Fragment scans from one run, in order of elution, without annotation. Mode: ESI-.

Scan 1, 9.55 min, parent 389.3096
<mz>329.289 329.155</mz>
<height>100 96</height>

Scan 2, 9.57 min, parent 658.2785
<mz>126.905 255.231</mz>
<height>100 75</height>

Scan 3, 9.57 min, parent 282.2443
<mz>281.245 282.244</mz>
<height>100 69</height>

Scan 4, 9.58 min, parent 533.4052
<mz>473.385 474.389 126.905 475.380 219.091</mz>
<height>100 31 24 5 4</height>

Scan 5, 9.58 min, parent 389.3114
<mz>165.127 295.266</mz>
<height>100 95</height>

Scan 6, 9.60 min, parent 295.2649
<mz>295.266</mz>
<height>100</height>

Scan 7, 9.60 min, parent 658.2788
<mz>284.260 611.324</mz>
<height>100 98</height>

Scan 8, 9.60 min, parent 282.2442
<mz>237.224 282.244</mz>
<height>100 87</height>

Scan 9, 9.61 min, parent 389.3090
<mz>295.266 329.280</mz>
<height>100 94</height>

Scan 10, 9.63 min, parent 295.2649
<mz>295.266</mz>
<height>100</height>

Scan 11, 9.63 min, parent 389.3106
<mz>329.293 295.267</mz>
<height>100 96</height>

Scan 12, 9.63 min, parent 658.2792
<mz>126.906</mz>
<height>100</height>

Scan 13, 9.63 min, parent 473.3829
<mz>473.383 387.271 219.087 319.192</mz>
<height>100 41 19 16</height>

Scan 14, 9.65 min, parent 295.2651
<mz>295.263</mz>
<height>100</height>

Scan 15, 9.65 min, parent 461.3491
<mz>461.362</mz>
<height>100</height>

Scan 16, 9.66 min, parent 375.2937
<mz>313.290</mz>
<height>100</height>

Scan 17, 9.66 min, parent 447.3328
<mz>363.188 433.267</mz>
<height>100 84</height>

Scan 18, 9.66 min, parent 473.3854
<mz>473.385 457.355</mz>
<height>100 15</height>

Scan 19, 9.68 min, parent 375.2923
<mz>281.253</mz>
<height>100</height>

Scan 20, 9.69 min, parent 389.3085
<mz>329.287</mz>
<height>100</height>

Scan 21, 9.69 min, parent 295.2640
<mz>295.267 295.242</mz>
<height>100 5</height>

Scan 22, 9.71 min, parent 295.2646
<mz>295.265 252.659</mz>
<height>100 4</height>

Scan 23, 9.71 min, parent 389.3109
<mz>352.207</mz>
<height>100</height>

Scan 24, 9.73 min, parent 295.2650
<mz>295.266 278.226</mz>
<height>100 2</height>

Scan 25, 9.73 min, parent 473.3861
<mz>473.382 457.355 387.278</mz>
<height>100 24 13</height>

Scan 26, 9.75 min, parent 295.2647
<mz>295.265</mz>
<height>100</height>

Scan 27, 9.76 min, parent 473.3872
<mz>473.386 457.356</mz>
<height>100 18</height>

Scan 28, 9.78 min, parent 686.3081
<mz>641.579 126.905 642.582 312.291</mz>
<height>100 44 44 38</height>

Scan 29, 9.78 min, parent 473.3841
<mz>473.387 457.353</mz>
<height>100 12</height>

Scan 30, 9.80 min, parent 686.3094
<mz>641.573 642.567 312.293 305.005 496.285 126.905 456.268</mz>
<height>100 65 60 36 34 32 26</height>

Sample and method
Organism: Asparagopsis taxiformis
Mass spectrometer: Bruker timsTOF
Material: gametophyte thalli
Sampling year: 2023
Time: Winter
Run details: sample source: sample; month: 2
Title: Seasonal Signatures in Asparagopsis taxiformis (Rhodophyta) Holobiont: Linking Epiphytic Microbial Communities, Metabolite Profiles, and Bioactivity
